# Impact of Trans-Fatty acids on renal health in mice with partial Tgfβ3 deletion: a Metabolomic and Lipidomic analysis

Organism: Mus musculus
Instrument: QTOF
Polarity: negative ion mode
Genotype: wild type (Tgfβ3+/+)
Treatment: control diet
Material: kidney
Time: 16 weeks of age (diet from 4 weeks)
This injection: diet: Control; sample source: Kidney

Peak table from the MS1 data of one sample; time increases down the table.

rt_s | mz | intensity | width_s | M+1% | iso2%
1935 | 588.896 | 1.6e3 | 42 | - | -
1935 | 734.823 | 1.0e3 | 44 | - | -
1936 | 324.887 | 2.2e3 | 33 | - | -
1936 | 600.851 | 1.2e3 | 27 | - | -
1937 | 196.921 | 1.2e3 | 33 | - | -
1938 | 806.981 | 1.0e3 | 79 | - | -
1939 | 598.851 | 1.8e3 | 44 | - | -
1939 | 170.912 | 1.6e3 | 21 | - | -
1939 | 532.865 | 1.2e3 | 31 | - | -
1939 | 668.838 | 9.8e2 | 28 | - | -
1940 | 393.894 | 1.2e3 | 97 | - | -
1941 | 744.780 | 1.3e3 | 50 | - | -
1941 | 404.846 | 1.1e3 | 7 | - | -
1941 | 814.767 | 9.9e2 | 31 | - | -
1941 | 475.836 | 9.7e2 | 7 | - | -
1942 | 194.924 | 2.9e3 | 54 | - | -
1942 | 680.793 | 1.3e3 | 35 | - | -
1942 | 748.779 | 1.0e3 | 32 | - | -
1942 | 795.720 | 9.7e2 | 27 | - | -
1943 | 478.828 | 1.7e3 | 31 | - | -
1944 | 106.927 | 1.8e3 | 29 | - | -
1944 | 205.984 | 1.0e3 | 42 | - | -
1945 | 214.913 | 1.3e3 | 26 | - | -
1945 | 141.890 | 1.3e3 | 53 | - | -
1945 | 276.889 | 1.0e3 | 8 | - | -
1946 | 130.941 | 3.3e3 | 115 | - | -
1946 | 676.793 | 1.7e3 | 55 | - | -
1946 | 410.840 | 1.0e3 | 30 | - | -
1947 | 805.985 | 3.9e3 | 948 | - | -
1947 | 148.940 | 1.6e3 | 43 | - | -
1947 | 262.912 | 1.4e3 | 198 | - | -
1947 | 458.862 | 1.3e3 | 70 | - | -
1948 | 398.886 | 2.1e3 | 33 | - | -
1948 | 530.866 | 1.6e3 | 51 | - | -
1948 | 88.934 | 9.6e2 | 35 | - | -
1949 | 462.880 | 2.3e3 | 104 | - | -
1949 | 464.878 | 1.5e3 | 41 | - | -
1949 | 88.945 | 1.2e3 | 35 | - | -
1950 | 542.821 | 2.5e3 | 30 | - | -
1950 | 326.877 | 2.0e3 | 32 | - | -
1950 | 330.898 | 2.0e3 | 32 | - | -
1950 | 690.751 | 1.2e3 | 32 | - | -
1951 | 474.834 | 3.8e3 | 28 | 23 | -
1951 | 544.819 | 1.9e3 | 30 | - | -
1951 | 610.807 | 1.8e3 | 32 | - | -
1951 | 612.806 | 1.7e3 | 30 | - | -
1951 | 408.843 | 1.5e3 | 43 | - | -
1951 | 339.864 | 1.4e3 | 33 | - | -
1951 | 620.770 | 1.3e3 | 28 | - | -
1951 | 344.858 | 1.3e3 | 36 | - | -
1951 | 546.816 | 1.2e3 | 27 | - | -
1951 | 172.909 | 1.2e3 | 44 | - | -
1951 | 328.875 | 1.2e3 | 16 | - | -
1951 | 758.738 | 1.1e3 | 27 | - | -
1951 | 692.748 | 1.1e3 | 9 | - | -
1951 | 754.740 | 1.1e3 | 49 | - | -
1951 | 756.741 | 1.1e3 | 47 | - | -
1951 | 826.723 | 1.0e3 | 25 | - | -
1952 | 678.795 | 1.7e3 | 38 | - | -
1952 | 746.781 | 1.4e3 | 45 | - | -
1952 | 688.754 | 1.2e3 | 34 | - | -
1952 | 206.874 | 9.6e2 | 19 | - | -
1953 | 143.937 | 1.6e3 | 7 | - | -
1953 | 608.806 | 1.6e3 | 102 | - | -
1953 | 132.935 | 1.2e3 | 24 | - | -
1953 | 686.755 | 1.2e3 | 30 | - | -
1953 | 672.779 | 9.9e2 | 30 | - | -
1953 | 202.858 | 9.8e2 | 18 | - | -
1954 | 163.978 | 2.4e3 | 108 | - | -
1955 | 968.004 | 3.5e3 | 1194 | - | -
1955 | 540.820 | 2.3e3 | 37 | - | -
1955 | 56.944 | 1.3e3 | 78 | - | -
1955 | 622.766 | 1.2e3 | 25 | - | -
1955 | 594.836 | 9.9e2 | 36 | - | -
1956 | 334.866 | 1.7e3 | 11 | - | -
1956 | 353.899 | 1.1e3 | 34 | - | -
1957 | 471.836 | 1.1e3 | 33 | - | -
1957 | 485.856 | 1.0e3 | 13 | - | -
1957 | 624.761 | 1.0e3 | 23 | - | -
1957 | 470.828 | 1.0e3 | 21 | - | -
1958 | 404.848 | 2.2e3 | 26 | - | -
1958 | 481.856 | 1.8e3 | 12 | 44 | 81
1958 | 512.873 | 1.7e3 | 16 | 41 | -
1958 | 363.883 | 1.3e3 | 16 | - | -
1958 | 510.980 | 1.3e3 | 31 | - | -
1958 | 560.978 | 1.3e3 | 42 | - | -
1958 | 618.768 | 1.2e3 | 12 | - | -
1958 | 157.967 | 1.1e3 | 8 | - | -
1958 | 660.818 | 1.1e3 | 99 | - | -
1959 | 349.903 | 3.0e3 | 19 | 28 | -
1959 | 188.939 | 2.9e3 | 28 | - | -
1959 | 272.866 | 1.6e3 | 60 | - | -
1960 | 175.910 | 1.4e3 | 36 | - | -
1960 | 508.874 | 1.2e3 | 64 | - | -
1960 | 174.998 | 1.2e3 | 23 | - | -
1960 | 270.979 | 1.1e3 | 13 | - | -
1960 | 792.951 | 1.1e3 | 89 | - | -
1960 | 610.975 | 1.1e3 | 35 | - | -
1960 | 171.947 | 1.0e3 | 9 | - | -
1960 | 876.952 | 9.8e2 | 35 | - | -
